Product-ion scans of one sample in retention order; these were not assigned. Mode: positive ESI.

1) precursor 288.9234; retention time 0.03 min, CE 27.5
220.935  12, 90.977  100

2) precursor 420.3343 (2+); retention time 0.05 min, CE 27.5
565.382  6, 426.437  6, 360.892  10, 318.846  12, 294.879  26, 253.217  6, 216.923  6, 209.190  9, 195.123  100, 191.180  44, 180.894  8, 177.112  6, 171.139  14, 164.921  15, 158.964  8, 153.128  21, 151.097  23, 149.133  9, 135.117  97, 133.086  23, 125.096  6, 121.101  21, 109.102  23, 107.086  19, 107.071  6, 95.086  26, 93.071  9, 90.977  11, 89.060  28, 83.086  18, 80.949  12, 78.955  6, 78.217  6, 69.071  6, 68.340  15, 60.082  8

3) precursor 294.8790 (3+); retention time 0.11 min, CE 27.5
286.949  12, 277.217  7, 244.902  10, 226.891  6, 164.921  100, 158.964  4, 137.060  4, 96.964  4, 96.922  6, 90.977  11, 66.152  8

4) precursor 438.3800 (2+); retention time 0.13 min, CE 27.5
782.677  7, 755.920  7, 585.647  6, 548.465  6, 500.610  6, 454.467  6, 403.806  7, 378.250  7, 370.822  8, 326.513  7, 305.807  6, 303.508  6, 272.546  6, 249.051  6, 242.861  6, 239.149  71, 221.195  6, 183.629  6, 177.112  19, 164.921  18, 151.097  7, 149.118  14, 133.086  100, 129.297  5, 113.877  5, 111.774  5, 96.964  16, 91.678  5, 90.977  10, 89.060  68, 85.102  11, 80.948  12, 71.086  14, 66.340  10, 66.338  34, 61.883  6

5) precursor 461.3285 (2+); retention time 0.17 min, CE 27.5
911.429  15, 888.009  12, 656.955  13, 505.095  14, 448.911  13, 327.202  13, 301.245  12, 283.174  14, 277.517  12, 211.831  11, 191.180  31, 183.245  11, 177.113  26, 164.921  18, 151.097  12, 149.133  23, 149.118  18, 135.117  100, 135.081  11, 134.090  12, 133.086  88, 127.650  11, 121.102  23, 119.086  21, 96.963  36, 93.071  18, 89.060  97, 87.702  11, 85.029  11, 80.949  21, 74.048  12, 73.518  11, 66.159  57, 66.157  36, 65.441  11, 64.539  10

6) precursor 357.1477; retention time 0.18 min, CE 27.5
357.148  71, 345.045  5, 288.923  4, 274.192  4, 251.824  4, 220.935  68, 177.890  4, 164.921  8, 160.200  3, 154.073  4, 148.849  3, 133.086  4, 115.033  3, 113.060  4, 102.124  3, 96.963  13, 95.086  6, 90.977  100, 61.988  3

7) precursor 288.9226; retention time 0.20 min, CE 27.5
220.935  11, 90.977  100

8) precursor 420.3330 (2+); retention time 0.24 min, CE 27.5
360.894  9, 318.846  8, 294.879  20, 284.850  13, 253.216  6, 249.898  9, 216.923  5, 209.191  10, 195.123  100, 191.180  38, 180.894  12, 177.113  6, 171.138  13, 164.921  16, 153.128  20, 151.097  19, 149.133  12, 149.118  5, 135.117  90, 133.086  26, 121.102  15, 109.102  20, 107.086  12, 97.065  8, 96.964  15, 95.086  23, 93.071  7, 90.977  13, 89.060  28, 83.086  10, 80.949  11, 69.071  8, 66.375  13, 66.373  17, 60.360  6, 60.082  10

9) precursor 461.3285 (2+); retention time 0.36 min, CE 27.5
556.141  11, 477.521  10, 381.463  11, 207.416  10, 206.000  9, 195.123  10, 178.845  9, 177.112  18, 164.920  11, 156.672  9, 155.270  9, 149.118  12, 143.046  9, 135.117  79, 133.086  100, 121.101  26, 119.086  19, 107.086  14, 106.382  9, 96.965  37, 89.060  92, 83.739  9, 83.086  10, 80.949  10, 74.307  8, 65.799  29, 65.797  71

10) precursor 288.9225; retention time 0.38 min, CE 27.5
220.935  10, 90.977  100

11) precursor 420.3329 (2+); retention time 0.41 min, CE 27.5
636.321  6, 526.710  5, 360.893  9, 352.844  7, 318.846  13, 300.835  5, 294.879  27, 284.850  17, 228.833  9, 226.952  6, 216.923  7, 195.123  100, 191.180  37, 180.895  11, 171.138  15, 164.921  23, 153.128  24, 151.097  20, 149.133  12, 135.117  83, 133.086  25, 121.102  20, 109.102  16, 107.086  10, 107.071  9, 97.102  6, 97.065  7, 96.963  34, 95.086  21, 93.070  5, 90.977  19, 89.060  28, 83.086  13, 80.949  9, 60.082  8, 59.050  7

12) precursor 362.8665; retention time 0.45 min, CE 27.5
354.936  3, 294.879  27, 286.949  11, 251.169  4, 251.047  7, 244.902  8, 226.891  8, 186.084  3, 185.081  3, 164.921  100, 158.964  12, 139.043  24, 131.023  6, 130.022  4, 129.019  9, 96.963  5, 96.922  4, 90.977  24, 89.060  5, 71.086  4, 57.071  4

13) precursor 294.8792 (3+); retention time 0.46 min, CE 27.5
286.949  10, 277.216  7, 244.902  12, 226.891  8, 164.921  100, 158.965  7, 137.060  4, 96.962  3, 96.922  8, 90.977  11, 65.734  4, 65.732  9

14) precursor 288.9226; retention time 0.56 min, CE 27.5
220.935  10, 90.977  100

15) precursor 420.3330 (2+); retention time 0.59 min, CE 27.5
734.271  5, 672.335  6, 536.208  6, 438.578  5, 318.846  9, 300.834  6, 294.879  19, 284.850  13, 195.123  100, 191.180  38, 180.895  9, 171.138  11, 164.921  19, 158.965  7, 153.128  12, 151.097  15, 149.133  10, 135.117  83, 133.086  31, 125.096  6, 121.102  22, 109.102  15, 107.968  7, 107.086  14, 107.071  6, 96.964  21, 95.086  23, 93.071  6, 90.977  8, 89.060  37, 83.086  13, 80.949  7, 69.071  12, 66.153  6, 66.104  44, 60.082  9

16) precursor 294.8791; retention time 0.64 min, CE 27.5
286.949  10, 277.217  4, 244.902  8, 226.892  5, 164.921  100, 158.964  5, 137.060  5, 96.963  6, 96.922  8, 90.977  14, 83.086  3, 80.949  4, 59.050  3

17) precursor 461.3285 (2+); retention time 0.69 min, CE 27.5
843.483  13, 632.143  10, 522.518  10, 499.212  10, 486.814  9, 454.693  8, 454.307  8, 378.048  9, 247.951  8, 239.150  9, 238.240  9, 234.724  9, 222.881  9, 191.180  16, 177.113  26, 164.921  17, 159.419  9, 149.133  11, 149.118  16, 135.117  78, 133.086  96, 121.102  21, 120.089  11, 120.004  10, 119.086  20, 111.952  8, 109.102  9, 107.086  13, 96.963  23, 93.915  8, 89.060  100, 83.086  9, 80.949  12, 66.163  54, 66.161  13

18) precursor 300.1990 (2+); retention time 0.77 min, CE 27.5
459.271  7, 441.334  4, 424.307  5, 416.229  20, 345.239  8, 324.217  11, 302.197  31, 300.199  20, 250.155  38, 245.150  6, 221.626  5, 218.175  9, 217.127  4, 216.124  76, 206.147  6, 202.108  43, 193.641  11, 193.139  100, 184.134  6, 176.092  7, 159.066  25, 143.094  35, 140.144  5, 133.086  10, 123.117  78, 115.040  6, 102.092  86, 99.045  7, 89.060  13, 85.066  10, 84.081  5, 81.071  16, 66.470  7, 62.061  19, 58.066  5, 57.071  8

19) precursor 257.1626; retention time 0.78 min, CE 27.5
257.163  100, 96.966  1, 96.962  1

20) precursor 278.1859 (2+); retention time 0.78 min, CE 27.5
416.228  4, 397.307  5, 380.279  5, 324.218  3, 278.186  16, 258.171  46, 216.123  40, 212.165  5, 202.108  22, 184.134  5, 176.092  3, 171.627  9, 171.126  100, 159.066  19, 140.144  19, 123.117  40, 115.039  7, 102.092  4, 99.045  6, 84.082  6, 81.071  7, 66.375  6, 58.066  36

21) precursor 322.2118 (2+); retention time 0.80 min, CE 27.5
460.255  7, 389.265  4, 346.223  12, 324.217  3, 322.211  100, 289.176  4, 272.168  14, 261.241  10, 260.150  10, 250.155  3, 246.134  11, 234.178  3, 216.123  22, 215.654  6, 215.152  43, 202.108  6, 193.139  6, 184.134  5, 165.108  15, 160.112  31, 159.066  9, 146.118  8, 143.094  4, 139.131  6, 138.128  7, 136.076  14, 123.117  31, 115.039  3, 106.087  4, 102.092  28, 96.963  4, 85.065  4, 81.071  9, 66.343  9, 62.061  5, 57.071  3

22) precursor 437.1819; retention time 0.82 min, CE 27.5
257.163  100, 203.008  31, 96.922  6

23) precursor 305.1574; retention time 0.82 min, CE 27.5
305.158  100, 287.128  1

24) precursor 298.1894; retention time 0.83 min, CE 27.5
257.163  100

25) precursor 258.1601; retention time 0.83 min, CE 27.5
118.087  47, 104.108  33, 96.963  96, 58.066  100

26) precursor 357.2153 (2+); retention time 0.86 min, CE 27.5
459.271  5, 417.231  3, 416.229  21, 357.212  3, 341.244  6, 324.217  6, 263.163  3, 250.656  11, 250.155  64, 245.150  4, 242.139  5, 220.935  7, 217.127  6, 216.123  100, 202.108  33, 184.134  20, 176.092  10, 159.066  30, 156.102  3, 143.597  4, 143.094  57, 140.144  6, 123.117  51, 115.039  7, 102.092  5, 99.045  6, 96.964  5, 90.977  8, 84.081  5, 81.071  11, 65.637  10

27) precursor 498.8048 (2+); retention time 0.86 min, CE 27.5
742.450  4, 699.408  15, 498.805  12, 485.287  15, 416.229  5, 392.246  8, 391.744  31, 324.217  3, 298.202  7, 297.691  3, 291.696  3, 291.194  14, 285.183  8, 284.684  33, 284.186  11, 250.155  6, 242.139  5, 226.952  28, 219.175  3, 217.127  4, 216.123  100, 202.108  28, 184.134  12, 176.092  5, 166.159  4, 159.066  11, 158.964  20, 123.117  41, 115.039  4, 102.092  4, 90.977  13, 84.081  8, 81.071  11

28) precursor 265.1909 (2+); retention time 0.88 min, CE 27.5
265.192  32, 220.178  7, 215.152  4, 123.117  4, 102.092  6, 86.097  100, 65.692  5

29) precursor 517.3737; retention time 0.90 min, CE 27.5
517.374  100, 356.287  1, 96.964  1, 57.071  1

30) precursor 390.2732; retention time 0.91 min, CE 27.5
390.274  100, 331.096  1, 173.081  1, 146.118  1, 123.117  1, 102.092  2, 96.966  1, 96.963  1, 95.086  1, 80.948  1

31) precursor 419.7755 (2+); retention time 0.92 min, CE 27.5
699.407  7, 584.391  5, 542.352  7, 541.350  35, 499.302  5, 485.287  12, 423.323  8, 419.776  44, 341.244  23, 313.217  33, 312.715  99, 298.202  10, 284.186  13, 258.171  15, 217.127  8, 216.124  100, 212.667  6, 212.165  34, 202.108  71, 195.123  7, 185.173  9, 185.115  9, 184.170  11, 184.133  13, 176.092  6, 171.126  13, 166.159  11, 159.066  12, 140.144  28, 124.120  5, 123.117  63, 115.039  5, 102.092  8, 84.081  23, 81.071  17, 65.949  11

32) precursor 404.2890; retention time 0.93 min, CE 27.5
404.289  100, 380.658  1, 286.121  2, 278.046  1, 269.074  1, 257.163  1, 210.149  1, 209.165  1, 204.139  5, 164.921  3, 163.953  1, 96.965  2, 96.962  1, 80.949  1, 76.910  1, 69.919  1

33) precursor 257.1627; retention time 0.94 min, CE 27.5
257.163  100, 247.071  2, 218.772  2, 184.134  2, 163.823  1, 123.117  2, 102.092  5, 96.965  3, 83.025  2

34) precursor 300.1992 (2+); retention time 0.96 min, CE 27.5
459.271  7, 416.229  13, 345.239  8, 324.217  9, 302.197  28, 300.199  19, 250.656  4, 250.155  31, 245.150  7, 234.178  5, 216.123  62, 206.147  5, 202.108  40, 193.641  10, 193.139  100, 184.134  7, 176.092  4, 165.108  4, 164.921  7, 159.066  21, 143.094  37, 140.144  5, 133.086  4, 128.107  4, 123.117  61, 115.039  5, 102.092  70, 99.045  5, 89.060  5, 85.065  8, 84.081  5, 81.071  15, 67.055  4, 62.061  14, 58.066  5, 57.071  10

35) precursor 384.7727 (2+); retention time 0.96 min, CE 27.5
586.379  5, 585.376  25, 485.287  3, 384.773  29, 335.230  5, 334.728  16, 302.197  4, 284.186  9, 234.178  12, 212.165  5, 202.108  13, 193.139  5, 184.170  9, 184.134  4, 156.139  4, 128.107  5, 123.117  21, 103.095  3, 102.092  100, 81.071  6, 62.061  9

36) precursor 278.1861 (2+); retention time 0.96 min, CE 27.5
416.229  4, 397.307  4, 380.280  6, 301.213  3, 278.186  17, 259.174  3, 258.171  44, 216.123  35, 212.165  7, 202.108  21, 184.134  5, 176.092  5, 171.627  11, 171.126  100, 159.066  16, 156.139  63, 140.144  18, 123.117  43, 115.039  4, 102.092  4, 99.045  6, 98.097  12, 96.964  4, 84.081  6, 81.071  10, 80.949  4, 58.066  46

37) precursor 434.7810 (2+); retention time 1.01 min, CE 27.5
685.391  19, 628.416  5, 586.379  5, 585.376  24, 485.286  16, 434.781  30, 402.214  7, 385.270  5, 384.736  12, 335.230  14, 334.728  51, 302.197  4, 284.684  15, 284.186  31, 259.170  14, 243.147  4, 234.178  16, 228.123  5, 210.150  5, 203.111  4, 202.108  100, 184.170  8, 184.134  10, 166.159  5, 162.076  7, 159.077  4, 145.050  8, 128.107  3, 123.117  51, 105.070  3, 102.092  97, 96.963  4, 84.081  9, 81.071  12, 66.338  9, 62.061  6

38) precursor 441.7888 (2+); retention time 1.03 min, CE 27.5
699.407  12, 628.418  7, 586.379  7, 585.376  25, 485.287  23, 441.789  42, 392.246  8, 391.744  16, 385.270  8, 335.230  29, 334.728  88, 327.228  5, 302.197  6, 291.194  9, 285.184  13, 284.684  38, 284.186  22, 264.668  6, 245.150  5, 234.680  6, 234.178  28, 217.127  7, 216.123  100, 202.108  41, 193.139  6, 184.170  18, 184.134  15, 176.092  6, 166.159  5, 159.065  10, 128.107  5, 123.117  69, 102.092  97, 84.081  9, 81.071  16, 62.061  6

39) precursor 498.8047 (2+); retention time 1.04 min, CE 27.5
742.451  3, 699.407  15, 498.804  9, 485.287  16, 416.229  4, 392.246  6, 391.744  39, 367.259  4, 298.202  8, 294.879  4, 291.194  16, 285.182  7, 284.684  37, 284.186  12, 250.155  6, 245.150  4, 242.139  5, 217.127  3, 216.123  100, 202.108  29, 184.134  10, 176.092  5, 166.159  5, 164.921  4, 159.066  11, 123.117  42, 115.039  5, 102.092  4, 84.082  8, 81.071  10

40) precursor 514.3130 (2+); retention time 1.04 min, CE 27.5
469.255  6, 451.244  7, 407.251  5, 406.750  5, 395.182  3, 391.744  5, 334.728  5, 306.199  4, 293.175  55, 285.184  4, 284.684  9, 284.186  5, 246.134  8, 237.113  100, 216.123  26, 209.118  11, 202.108  11, 184.170  4, 164.921  5, 159.077  43, 133.086  6, 123.117  22, 102.092  17, 96.963  6, 89.060  8, 84.082  7, 81.071  6

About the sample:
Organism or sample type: Homo sapiens
MS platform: Thermo Q Exactive Orbitrap
Sample: extract: acetonitrile phase (polar lipids); material: adipose tissue; clinical group: healthy; sample source: Gluteal WAT; extraction phase: ACN
Data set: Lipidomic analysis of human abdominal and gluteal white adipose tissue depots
